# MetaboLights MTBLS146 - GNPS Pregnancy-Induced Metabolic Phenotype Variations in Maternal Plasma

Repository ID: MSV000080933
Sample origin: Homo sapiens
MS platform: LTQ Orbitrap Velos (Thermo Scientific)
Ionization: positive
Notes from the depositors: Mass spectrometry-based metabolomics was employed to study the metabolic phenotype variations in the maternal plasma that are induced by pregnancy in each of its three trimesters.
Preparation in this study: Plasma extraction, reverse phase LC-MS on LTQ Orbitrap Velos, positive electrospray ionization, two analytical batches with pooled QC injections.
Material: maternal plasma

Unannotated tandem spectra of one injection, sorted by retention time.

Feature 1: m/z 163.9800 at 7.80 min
#Peak m/z	Relative
117.988	19.6
118.974	3.4
120.048	2.7
131.915	100.0
133.031	3.1
133.958	49.4
135.064	4.3
136.039	6.2
146.033	7.3
149.925	2.2

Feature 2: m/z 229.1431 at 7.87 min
#Peak m/z	Relative
83.093	4.0
101.129	3.0
111.128	7.0
129.101	33.5
141.139	4.7
147.086	44.2
193.117	13.4
197.140	2.1
201.203	1.7
211.154	100.0

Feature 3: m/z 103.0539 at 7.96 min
#Peak m/z	Relative
56.063	1.5
58.023	1.1
58.964	4.1
60.090	6.2
72.088	2.9
75.105	5.6
77.101	3.3
85.067	100.0

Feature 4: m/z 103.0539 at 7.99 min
#Peak m/z	Relative
56.079	80.4
58.048	39.3
59.064	100.0
60.052	43.2
73.107	52.8
74.092	98.3
75.084	50.0
77.082	65.1
86.038	70.8
92.063	16.2

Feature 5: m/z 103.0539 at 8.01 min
#Peak m/z	Relative
71.067	13.8
74.079	4.6
85.059	100.0
86.082	5.8
86.941	2.0

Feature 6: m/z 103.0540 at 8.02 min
#Peak m/z	Relative
57.081	3.6
58.041	2.3
73.075	3.3
75.043	3.8
77.112	4.9
85.115	100.0

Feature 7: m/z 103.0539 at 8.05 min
#Peak m/z	Relative
59.070	5.2
60.079	6.5
71.063	16.9
73.093	4.6
75.067	5.1
77.091	4.1
84.111	15.2
85.058	100.0

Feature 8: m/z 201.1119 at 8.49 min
#Peak m/z	Relative
101.114	3.4
111.083	27.6
129.069	91.1
147.100	6.4
155.046	10.0
156.983	4.9
169.011	7.3
170.959	5.4
173.085	3.4
183.089	100.0

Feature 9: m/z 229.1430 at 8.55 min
#Peak m/z	Relative
111.116	7.0
129.100	33.2
141.173	4.1
147.105	43.9
185.112	1.9
187.093	2.0
193.143	10.9
197.105	4.3
199.068	2.2
211.163	100.0

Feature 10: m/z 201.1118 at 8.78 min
#Peak m/z	Relative
111.074	27.5
129.042	88.2
147.080	6.6
155.104	5.7
157.014	4.2
169.040	6.5
173.038	4.6
183.052	100.0
184.022	4.3
186.107	5.8

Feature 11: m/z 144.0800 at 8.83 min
#Peak m/z	Relative
99.129	18.2
100.125	18.8
101.092	39.7
112.055	100.0
115.092	12.4
116.150	32.5
117.121	66.6
126.146	56.1
127.032	88.8
129.079	15.8

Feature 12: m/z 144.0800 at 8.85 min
#Peak m/z	Relative
98.131	35.1
100.056	8.0
101.074	16.8
102.126	7.6
112.042	65.9
115.118	5.4
116.052	20.9
121.107	4.9
126.135	20.1
127.121	100.0

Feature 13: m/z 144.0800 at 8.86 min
#Peak m/z	Relative
84.089	33.6
85.070	14.4
101.100	40.7
103.037	9.2
112.126	53.9
115.081	13.0
117.150	88.7
126.137	41.6
127.069	100.0
127.996	19.7

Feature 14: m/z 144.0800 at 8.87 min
#Peak m/z	Relative
71.081	3.5
88.069	3.7
98.132	11.5
99.128	30.1
101.068	11.9
102.136	11.2
103.022	5.3
114.034	4.3
117.021	55.6
127.121	100.0

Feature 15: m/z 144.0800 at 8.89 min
#Peak m/z	Relative
99.117	28.3
101.023	7.3
112.085	21.7
115.111	12.3
117.080	30.8
126.148	2.8
127.133	100.0
128.082	6.1
129.119	3.3

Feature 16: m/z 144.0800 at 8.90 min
#Peak m/z	Relative
99.138	3.3
101.096	5.1
111.027	2.5
112.127	39.7
113.991	1.7
115.084	1.9
126.092	7.1
127.144	100.0
136.092	3.3
142.104	2.2

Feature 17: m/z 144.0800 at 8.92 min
#Peak m/z	Relative
60.091	7.5
84.111	8.8
87.117	5.9
99.046	19.8
100.045	8.2
101.099	24.9
115.999	8.1
117.148	29.5
126.107	22.9
127.115	100.0

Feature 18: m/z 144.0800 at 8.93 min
#Peak m/z	Relative
86.102	2.5
98.137	13.0
99.133	30.7
101.085	4.4
113.026	1.9
115.027	7.3
116.112	14.7
117.155	53.8
126.165	22.6
127.046	100.0

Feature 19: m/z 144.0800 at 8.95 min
#Peak m/z	Relative
84.050	6.9
100.031	5.0
101.062	12.2
102.123	7.0
112.056	39.7
112.993	2.5
116.153	17.7
117.065	39.4
126.067	19.8
127.103	100.0

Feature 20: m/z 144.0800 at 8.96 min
#Peak m/z	Relative
84.111	12.2
85.052	3.3
100.096	6.9
101.051	13.3
102.135	3.6
103.018	3.3
112.062	27.7
116.113	8.4
117.088	31.5
127.027	100.0

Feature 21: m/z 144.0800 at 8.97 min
#Peak m/z	Relative
84.084	10.5
85.059	5.1
99.099	27.1
100.133	3.5
100.989	9.8
102.072	3.1
112.091	25.9
116.148	8.7
126.042	13.5
127.058	100.0

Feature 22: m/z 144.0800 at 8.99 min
#Peak m/z	Relative
84.095	12.0
98.114	18.6
99.069	31.8
101.017	11.3
111.107	4.9
112.144	31.0
116.103	11.9
117.115	6.3
126.059	13.3
127.060	100.0

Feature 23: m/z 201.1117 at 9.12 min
#Peak m/z	Relative
101.093	4.1
111.049	26.3
129.055	92.8
147.048	6.8
154.998	4.9
156.976	5.9
169.043	7.9
173.061	5.1
183.093	100.0
186.083	6.0

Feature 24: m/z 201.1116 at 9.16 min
#Peak m/z	Relative
111.084	27.9
129.088	84.9
147.072	6.2
153.129	2.2
155.103	4.4
157.051	5.3
169.035	5.5
173.086	3.5
183.100	100.0
186.121	4.9

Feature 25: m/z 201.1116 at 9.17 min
#Peak m/z	Relative
101.111	3.3
111.118	23.7
129.071	85.1
147.081	6.2
155.023	3.1
157.043	4.9
169.103	7.2
171.080	3.2
183.105	100.0
186.134	5.1

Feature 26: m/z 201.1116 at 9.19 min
#Peak m/z	Relative
101.104	4.5
111.115	23.7
129.096	86.1
147.081	6.3
155.005	4.7
156.987	7.2
169.011	7.3
173.143	5.2
183.100	100.0
186.116	5.6

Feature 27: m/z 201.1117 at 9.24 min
#Peak m/z	Relative
101.131	3.6
111.067	25.7
129.045	89.1
147.124	6.8
155.107	4.4
157.001	4.2
169.034	6.2
173.119	5.6
183.104	100.0
186.133	5.8

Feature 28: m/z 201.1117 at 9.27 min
#Peak m/z	Relative
111.102	28.2
129.089	82.9
147.100	6.7
155.083	6.2
156.987	5.3
169.010	7.3
171.091	3.6
173.135	5.3
183.131	100.0
186.116	3.5

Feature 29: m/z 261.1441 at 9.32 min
#Peak m/z	Relative
130.171	4.9
148.127	3.6
198.138	26.9
215.143	4.8
216.244	2.1
217.102	2.4
225.203	1.8
229.144	6.0
243.237	36.4
244.211	100.0

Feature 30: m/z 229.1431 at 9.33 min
#Peak m/z	Relative
101.085	3.1
111.098	5.8
129.103	38.0
141.159	4.4
147.092	37.9
187.183	5.7
193.124	11.7
197.068	4.5
201.120	4.7
211.178	100.0

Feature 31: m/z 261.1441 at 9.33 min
#Peak m/z	Relative
130.139	4.6
148.163	3.3
149.173	3.3
198.135	29.5
215.147	4.4
216.177	2.9
225.198	2.7
229.076	10.3
243.189	38.2
244.187	100.0

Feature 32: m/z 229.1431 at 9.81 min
#Peak m/z	Relative
83.105	4.2
111.109	6.4
129.101	37.0
141.151	4.1
147.090	42.1
185.024	4.0
193.205	11.5
197.060	6.0
201.147	4.0
211.152	100.0

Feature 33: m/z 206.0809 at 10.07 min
#Peak m/z	Relative
118.121	4.2
130.124	6.2
146.086	4.0
160.108	67.9
161.121	1.0
163.186	1.2
170.084	4.8
173.983	10.6
188.086	100.0
189.070	1.1

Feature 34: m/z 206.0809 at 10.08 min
#Peak m/z	Relative
118.088	5.0
130.109	6.4
146.067	3.7
160.089	66.6
161.130	1.2
163.109	1.4
170.062	4.6
173.974	14.5
188.044	100.0
188.933	1.6

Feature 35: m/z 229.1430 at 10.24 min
#Peak m/z	Relative
111.046	5.8
129.101	33.2
141.107	4.9
147.077	44.0
184.999	3.7
187.140	6.2
193.141	12.4
197.077	5.9
202.130	4.3
211.146	100.0

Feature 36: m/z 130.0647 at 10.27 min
#Peak m/z	Relative
74.091	94.9
84.094	99.4
85.008	18.3
86.096	22.0
86.999	100.0
99.082	15.1
100.122	8.6
101.125	13.4
112.121	39.2
113.126	22.5

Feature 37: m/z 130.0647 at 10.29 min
#Peak m/z	Relative
58.073	7.8
74.092	94.9
84.099	85.5
85.073	20.4
86.105	19.4
87.003	100.0
98.107	22.6
99.050	9.3
101.076	12.0
113.145	16.8

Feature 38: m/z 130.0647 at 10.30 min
#Peak m/z	Relative
74.048	100.0
84.101	83.8
85.048	13.1
86.092	20.7
86.966	88.9
99.076	9.6
101.029	13.1
102.068	42.2
112.088	39.4
113.119	19.1

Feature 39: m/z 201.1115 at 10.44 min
#Peak m/z	Relative
101.129	3.0
111.078	26.8
129.099	83.9
145.171	3.0
147.079	6.6
157.097	2.9
165.121	2.4
169.093	6.3
173.175	5.6
183.082	100.0

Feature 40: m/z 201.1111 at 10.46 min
#Peak m/z	Relative
111.057	25.4
129.070	90.8
145.179	4.3
146.993	7.7
157.086	3.4
159.128	3.9
165.049	4.1
169.085	8.4
173.216	7.4
183.063	100.0

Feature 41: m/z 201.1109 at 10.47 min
#Peak m/z	Relative
101.115	4.0
111.094	27.4
129.075	81.8
145.125	3.4
147.075	6.6
153.186	2.4
155.062	3.4
169.195	7.7
173.087	6.0
183.089	100.0

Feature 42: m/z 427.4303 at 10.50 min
#Peak m/z	Relative
271.126	1.1
339.406	49.7
357.408	4.9
393.651	1.4
394.768	11.4
395.447	100.0
409.243	1.6
413.381	7.9

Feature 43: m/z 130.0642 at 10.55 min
#Peak m/z	Relative
84.093	100.0
85.076	14.5
85.999	28.4
86.997	63.0
98.096	16.9
99.095	12.2
100.064	9.0
101.068	8.5
112.111	29.7
113.132	12.5

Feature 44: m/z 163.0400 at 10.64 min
#Peak m/z	Relative
89.125	6.1
107.097	11.3
121.080	2.9
131.045	15.4
132.056	4.6
133.062	100.0
134.142	12.6
135.074	13.7
145.192	4.2
149.091	10.3

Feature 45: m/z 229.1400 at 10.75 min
#Peak m/z	Relative
101.096	3.2
129.045	34.9
147.075	44.4
185.154	4.9
187.148	11.2
193.124	8.8
197.073	9.9
201.091	5.4
211.134	100.0
212.129	3.7

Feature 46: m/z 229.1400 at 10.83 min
#Peak m/z	Relative
111.132	5.4
129.077	30.4
147.088	36.8
185.103	5.1
187.231	10.5
193.114	11.1
197.079	9.6
201.183	7.9
211.124	100.0
212.216	5.8

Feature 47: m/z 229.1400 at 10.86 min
#Peak m/z	Relative
88.066	4.3
111.143	4.4
129.066	39.5
147.094	44.4
187.178	8.2
193.071	9.6
197.141	14.3
201.096	12.3
211.130	100.0
212.074	6.2

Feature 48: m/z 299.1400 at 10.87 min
#Peak m/z	Relative
226.136	10.9
239.200	17.9
240.158	19.5
254.212	17.0
255.214	15.7
257.199	16.7
271.233	100.0
281.228	14.6
282.217	17.7
284.202	27.3

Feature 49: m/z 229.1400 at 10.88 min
#Peak m/z	Relative
88.070	4.8
111.064	8.0
129.101	33.0
141.164	4.6
147.030	39.8
187.194	11.0
193.141	10.3
197.052	11.2
201.056	7.4
211.146	100.0

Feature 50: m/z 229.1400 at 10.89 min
#Peak m/z	Relative
111.118	5.2
129.069	32.2
147.059	38.5
173.139	3.7
187.067	14.7
193.097	11.3
197.038	10.6
201.112	8.7
211.143	100.0
212.107	4.1

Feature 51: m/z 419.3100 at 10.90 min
#Peak m/z	Relative
127.147	34.8
149.050	15.2
266.274	5.0
275.171	100.0
293.267	37.6
387.443	5.2
391.301	15.3
401.373	23.4
402.289	8.6
404.270	7.4

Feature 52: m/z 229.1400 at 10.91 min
#Peak m/z	Relative
129.078	30.8
147.071	42.4
169.160	4.1
187.122	13.5
193.143	13.6
197.119	9.0
201.139	6.6
202.205	4.1
211.138	100.0
212.263	4.9

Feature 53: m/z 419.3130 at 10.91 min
#Peak m/z	Relative
127.135	37.7
149.041	18.8
266.296	6.9
275.170	100.0
293.246	39.5
374.355	5.3
375.351	5.4
391.308	16.2
401.372	27.1
402.316	8.4

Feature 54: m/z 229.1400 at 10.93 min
#Peak m/z	Relative
129.127	41.8
141.111	5.8
147.099	39.9
173.174	4.9
183.169	4.5
187.129	11.1
193.094	10.8
197.136	15.0
211.155	100.0
212.222	3.7

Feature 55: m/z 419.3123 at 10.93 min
#Peak m/z	Relative
127.154	36.4
149.046	18.0
266.239	8.1
275.152	100.0
293.260	43.3
375.357	5.5
387.251	4.4
391.263	14.5
401.349	29.0
402.314	8.1

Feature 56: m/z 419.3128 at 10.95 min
#Peak m/z	Relative
127.109	36.0
149.002	17.5
266.324	6.4
275.091	100.0
293.196	42.4
374.316	5.2
387.335	5.0
391.298	12.6
401.340	22.4
402.270	11.1

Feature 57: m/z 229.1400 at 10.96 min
#Peak m/z	Relative
83.107	4.6
129.055	31.9
147.041	38.9
183.153	5.5
187.076	12.6
193.105	9.6
197.076	11.3
201.170	10.1
211.122	100.0
212.167	9.2

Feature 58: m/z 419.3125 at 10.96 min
#Peak m/z	Relative
127.135	39.0
149.032	18.5
266.221	4.4
275.177	100.0
293.263	43.4
387.210	6.3
391.303	9.2
401.350	19.2
402.288	6.4
409.984	4.0

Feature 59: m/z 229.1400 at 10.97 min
#Peak m/z	Relative
83.114	8.6
111.121	6.1
129.045	37.9
147.052	46.1
187.080	11.7
193.073	12.2
197.095	10.4
201.145	8.6
211.087	100.0
214.168	7.6

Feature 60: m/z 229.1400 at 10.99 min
#Peak m/z	Relative
111.063	4.7
129.073	37.0
147.018	40.2
183.055	5.0
187.068	15.0
193.098	13.1
197.067	11.8
201.086	8.5
211.069	100.0
212.099	6.8

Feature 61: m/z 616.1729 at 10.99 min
#Peak m/z	Relative
498.859	5.0
544.238	55.5
557.119	98.4
557.935	100.0
558.846	6.4
570.352	3.1
571.388	2.4
598.369	34.7
599.453	2.6
601.373	17.6

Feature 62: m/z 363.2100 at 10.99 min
#Peak m/z	Relative
121.076	11.2
251.198	9.1
267.229	29.1
269.240	14.4
281.242	15.9
291.258	16.0
297.333	21.8
309.260	62.8
327.276	100.0
345.288	59.9

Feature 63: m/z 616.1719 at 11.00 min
#Peak m/z	Relative
498.913	1.9
542.931	4.1
543.945	32.3
545.146	2.7
557.201	100.0
557.995	59.3
558.802	3.9
570.358	2.5
598.415	22.6
601.381	12.3

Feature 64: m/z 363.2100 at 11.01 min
#Peak m/z	Relative
121.125	9.8
251.249	8.1
267.260	28.0
269.283	14.3
281.278	15.4
291.280	18.4
297.314	21.6
309.340	63.9
327.329	100.0
345.326	57.3

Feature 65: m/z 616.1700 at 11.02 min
#Peak m/z	Relative
498.167	2.4
539.896	2.2
543.976	40.4
557.141	100.0
557.941	70.3
558.795	4.9
570.299	2.4
571.362	2.0
598.339	26.0
601.372	13.5

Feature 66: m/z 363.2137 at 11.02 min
#Peak m/z	Relative
121.103	9.9
251.256	9.0
267.264	26.6
269.277	17.3
281.260	17.4
291.238	18.9
297.272	22.6
309.278	68.3
327.301	100.0
345.324	58.4

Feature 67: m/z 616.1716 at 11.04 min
#Peak m/z	Relative
542.867	3.6
543.717	25.3
544.764	2.9
556.482	10.9
557.381	100.0
558.044	31.2
558.778	3.4
570.257	2.0
598.336	19.5
601.284	11.2

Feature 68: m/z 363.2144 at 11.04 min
#Peak m/z	Relative
121.112	12.1
267.210	32.5
269.216	13.7
281.236	14.7
291.214	18.4
297.239	20.1
300.366	15.0
309.272	61.9
327.255	100.0
345.259	63.2

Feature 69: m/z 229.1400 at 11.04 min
#Peak m/z	Relative
111.104	7.5
129.043	27.5
147.112	44.8
187.169	13.7
193.173	10.2
194.191	5.3
197.167	7.7
201.112	6.4
211.138	100.0
212.192	5.9

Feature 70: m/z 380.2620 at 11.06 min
#Peak m/z	Relative
139.037	8.3
153.051	4.7
167.068	23.4
181.079	9.3
209.114	20.3
210.082	100.0
279.235	22.0
280.227	30.6
336.348	2.9
362.347	3.6

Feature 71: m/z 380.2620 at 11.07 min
#Peak m/z	Relative
121.105	2.5
135.028	2.6
138.995	7.2
153.050	5.0
167.027	19.2
181.049	10.2
209.108	20.7
210.058	100.0
279.232	16.6
280.216	23.2

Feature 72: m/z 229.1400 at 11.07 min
#Peak m/z	Relative
129.052	38.7
147.033	42.3
173.072	5.4
183.122	6.8
187.087	14.2
193.058	10.6
197.021	8.2
201.157	5.8
211.138	100.0
212.180	8.1

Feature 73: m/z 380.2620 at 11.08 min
#Peak m/z	Relative
121.056	2.6
139.060	7.1
153.038	5.0
167.079	17.5
181.061	9.8
209.115	22.1
210.086	100.0
279.210	14.0
280.260	18.8
336.347	2.4

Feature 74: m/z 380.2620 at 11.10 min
#Peak m/z	Relative
138.998	6.8
153.033	4.6
167.056	15.9
181.071	10.3
209.102	21.2
210.084	100.0
279.204	15.1
280.215	18.5
336.384	2.2
362.358	2.4

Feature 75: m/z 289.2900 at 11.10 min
#Peak m/z	Relative
88.108	27.0
89.112	2.1
106.115	100.0
107.093	6.8
271.309	6.4

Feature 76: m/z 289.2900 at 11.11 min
#Peak m/z	Relative
88.111	27.5
89.084	2.7
106.124	100.0
107.113	9.6
244.242	1.5
270.323	22.4
271.319	11.1

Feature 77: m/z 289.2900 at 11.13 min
#Peak m/z	Relative
88.118	27.1
89.109	3.1
106.140	100.0
107.135	9.5

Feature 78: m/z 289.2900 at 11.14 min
#Peak m/z	Relative
102.141	18.3
106.137	100.0
107.106	6.9
271.338	38.3

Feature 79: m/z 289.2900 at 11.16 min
#Peak m/z	Relative
85.118	1.7
89.099	3.4
106.130	100.0
107.131	8.7
226.273	6.0
227.271	1.0
271.327	72.8

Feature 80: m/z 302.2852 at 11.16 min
#Peak m/z	Relative
104.124	13.5
131.139	5.9
132.124	43.0
173.167	13.2
183.153	20.9
201.175	100.0
202.134	35.1
228.268	8.5
246.289	17.8
285.282	47.7

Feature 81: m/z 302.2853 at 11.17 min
#Peak m/z	Relative
104.107	11.7
131.136	5.0
132.102	36.9
155.141	4.9
173.189	12.2
183.185	20.5
201.170	100.0
202.153	34.0
228.239	8.2
285.245	40.0

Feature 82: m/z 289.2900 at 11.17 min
#Peak m/z	Relative
85.119	100.0
91.054	8.9
118.127	21.0
188.211	17.1
202.238	60.3
215.181	37.7
229.278	14.7
232.270	15.5
243.237	16.1
257.191	21.3

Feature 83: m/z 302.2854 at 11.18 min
#Peak m/z	Relative
104.102	12.5
131.099	5.6
132.095	37.6
173.134	12.6
183.153	21.1
201.174	100.0
202.136	39.6
228.196	9.9
246.244	17.9
285.251	28.9

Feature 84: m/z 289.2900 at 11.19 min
#Peak m/z	Relative
106.133	100.0
107.118	9.4
226.279	3.8
271.336	65.4
272.001	2.8

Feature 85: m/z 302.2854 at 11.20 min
#Peak m/z	Relative
104.129	17.9
131.111	12.3
132.120	55.2
173.180	12.1
183.197	22.9
201.173	100.0
202.182	41.1
228.243	9.4
246.309	18.0
285.243	15.2

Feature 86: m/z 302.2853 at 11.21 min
#Peak m/z	Relative
104.103	27.8
131.116	17.7
132.104	76.0
158.169	10.3
173.110	9.5
183.158	21.0
201.147	100.0
202.153	39.9
246.274	17.0
285.231	9.3

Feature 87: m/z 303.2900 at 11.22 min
#Peak m/z	Relative
104.138	35.6
131.163	25.1
132.134	100.0
133.113	12.0
158.145	15.9
176.195	12.4
183.146	17.1
201.181	77.9
202.158	51.6
246.272	12.3

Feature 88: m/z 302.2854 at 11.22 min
#Peak m/z	Relative
103.103	10.9
104.101	29.8
131.115	23.4
132.128	86.2
158.146	15.4
173.110	11.8
183.131	20.8
201.174	100.0
202.141	40.8
246.268	15.6

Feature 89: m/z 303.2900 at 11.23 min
#Peak m/z	Relative
131.150	24.4
132.145	100.0
133.124	14.4
158.189	15.5
173.189	9.3
176.192	12.3
183.159	13.3
201.196	67.9
202.171	49.1
246.297	10.8

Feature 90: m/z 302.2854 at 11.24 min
#Peak m/z	Relative
103.111	12.8
104.119	30.1
131.123	28.1
132.126	100.0
158.167	15.5
173.151	13.4
183.174	20.8
201.143	99.6
202.181	48.5
246.287	19.3

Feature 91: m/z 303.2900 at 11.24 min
#Peak m/z	Relative
103.121	14.0
104.134	34.2
131.136	25.4
132.119	100.0
133.105	15.0
158.143	14.8
176.135	11.5
183.171	13.0
201.147	62.1
202.133	49.1

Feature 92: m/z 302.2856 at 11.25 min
#Peak m/z	Relative
103.106	14.3
104.100	32.7
131.111	23.6
132.111	94.1
158.138	15.6
173.166	12.7
183.157	21.5
201.153	100.0
202.180	48.0
246.292	18.8

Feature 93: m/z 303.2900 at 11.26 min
#Peak m/z	Relative
103.118	14.6
104.120	36.4
131.150	25.8
132.095	100.0
133.120	15.3
158.173	15.6
176.145	11.5
183.146	14.7
201.179	65.1
202.149	54.7

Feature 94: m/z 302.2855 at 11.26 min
#Peak m/z	Relative
103.124	12.0
104.104	33.9
131.115	25.3
132.086	95.0
158.180	13.3
173.115	11.6
183.158	22.1
201.148	100.0
202.155	48.5
246.308	21.6

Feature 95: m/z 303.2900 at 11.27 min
#Peak m/z	Relative
131.151	25.8
132.112	100.0
133.099	10.8
158.168	13.9
173.156	9.6
176.164	11.0
183.149	17.5
201.163	78.7
202.149	46.5
246.257	14.0

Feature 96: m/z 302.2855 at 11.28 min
#Peak m/z	Relative
103.100	12.7
104.084	28.5
131.088	24.6
132.086	94.0
158.141	15.1
173.138	13.3
183.155	22.6
201.167	100.0
202.144	43.3
246.250	16.4

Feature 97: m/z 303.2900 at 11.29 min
#Peak m/z	Relative
103.129	13.6
104.121	35.0
131.148	25.8
132.108	100.0
133.101	13.8
158.150	13.9
183.165	14.8
201.131	67.7
202.137	48.7
246.240	12.1

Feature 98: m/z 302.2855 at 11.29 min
#Peak m/z	Relative
103.075	11.2
104.057	34.3
131.094	25.0
132.086	95.4
158.112	13.5
173.130	11.5
183.125	22.1
201.133	100.0
202.119	47.8
246.241	18.0

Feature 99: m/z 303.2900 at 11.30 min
#Peak m/z	Relative
103.134	14.2
104.118	34.2
131.138	26.5
132.122	100.0
133.074	12.3
158.142	15.4
176.156	12.2
183.160	14.9
201.142	68.5
202.123	45.9

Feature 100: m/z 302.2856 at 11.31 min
#Peak m/z	Relative
103.101	13.3
104.102	34.5
131.127	25.8
132.107	97.5
158.121	14.9
176.151	12.8
183.149	19.1
201.159	100.0
202.147	45.2
246.260	16.5

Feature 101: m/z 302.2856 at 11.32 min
#Peak m/z	Relative
103.084	13.9
104.102	36.5
131.095	24.5
132.083	100.0
158.143	17.7
176.133	13.2
183.130	21.4
201.145	89.4
202.149	42.3
246.245	15.8

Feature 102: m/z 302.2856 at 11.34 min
#Peak m/z	Relative
103.103	13.9
104.126	36.1
131.143	30.0
132.125	100.0
158.147	17.3
173.148	11.2
183.184	19.9
201.179	89.7
202.150	40.2
246.292	14.6

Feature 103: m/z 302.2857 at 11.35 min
#Peak m/z	Relative
103.103	14.5
104.132	33.9
131.153	26.7
132.103	100.0
158.164	17.8
176.207	13.4
183.170	18.7
201.166	79.5
202.158	38.3
246.293	16.3

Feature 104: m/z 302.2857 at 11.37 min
#Peak m/z	Relative
103.118	12.0
104.101	30.8
131.136	26.5
132.128	100.0
158.142	16.3
176.151	13.7
183.111	18.2
201.157	83.0
202.160	39.3
246.283	15.0

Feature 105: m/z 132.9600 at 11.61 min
#Peak m/z	Relative
86.895	7.1
88.932	100.0
90.052	2.2
101.033	29.5
105.100	11.4

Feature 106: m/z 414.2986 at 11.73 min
#Peak m/z	Relative
158.175	33.8
189.178	33.3
201.239	36.7
215.242	48.9
229.252	47.8
238.249	32.7
243.275	59.3
301.279	36.8
332.365	36.8
396.474	100.0

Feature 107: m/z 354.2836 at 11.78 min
#Peak m/z	Relative
103.087	100.0
119.145	1.2
163.108	1.5
175.056	85.2
337.288	22.6

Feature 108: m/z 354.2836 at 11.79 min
#Peak m/z	Relative
119.160	1.4
163.151	1.8
175.097	100.0
335.757	1.5
337.263	28.9

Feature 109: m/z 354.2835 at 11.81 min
#Peak m/z	Relative
103.084	100.0
119.051	1.5
163.175	1.4
175.119	89.0
321.946	1.3
337.181	27.0
337.905	1.1

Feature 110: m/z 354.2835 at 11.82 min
#Peak m/z	Relative
103.094	100.0
119.063	1.4
163.164	1.1
175.107	88.1
337.299	22.7

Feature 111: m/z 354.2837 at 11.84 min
#Peak m/z	Relative
103.087	100.0
163.191	1.5
175.132	94.3
310.310	1.1
337.226	26.9

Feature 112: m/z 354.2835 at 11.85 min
#Peak m/z	Relative
103.105	100.0
119.159	1.1
163.171	1.6
175.104	90.1
192.094	1.0
309.315	1.1
310.266	1.1
311.263	1.1
322.227	1.3
337.291	25.3

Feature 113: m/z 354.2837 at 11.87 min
#Peak m/z	Relative
103.093	100.0
119.162	1.5
163.190	1.6
175.088	92.0
309.249	1.5
310.189	1.1
322.217	1.5
337.332	23.4

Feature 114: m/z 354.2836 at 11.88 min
#Peak m/z	Relative
103.129	100.0
119.141	1.7
163.129	1.6
175.127	91.8
308.360	1.6
309.365	1.4
310.328	1.1
311.339	1.2
322.255	1.5
337.318	25.5

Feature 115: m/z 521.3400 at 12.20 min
#Peak m/z	Relative
258.294	1.9
443.434	1.6
502.591	100.0
503.436	86.2
504.304	3.5

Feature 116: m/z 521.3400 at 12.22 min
#Peak m/z	Relative
185.196	2.6
258.250	1.1
443.424	1.0
502.667	100.0
503.394	32.3
504.043	2.1

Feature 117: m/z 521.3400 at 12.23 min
#Peak m/z	Relative
185.143	3.1
258.267	1.2
502.671	100.0
503.526	57.9

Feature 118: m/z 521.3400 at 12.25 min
#Peak m/z	Relative
185.141	3.1
258.221	1.3
502.653	100.0
503.485	48.4
504.241	1.3
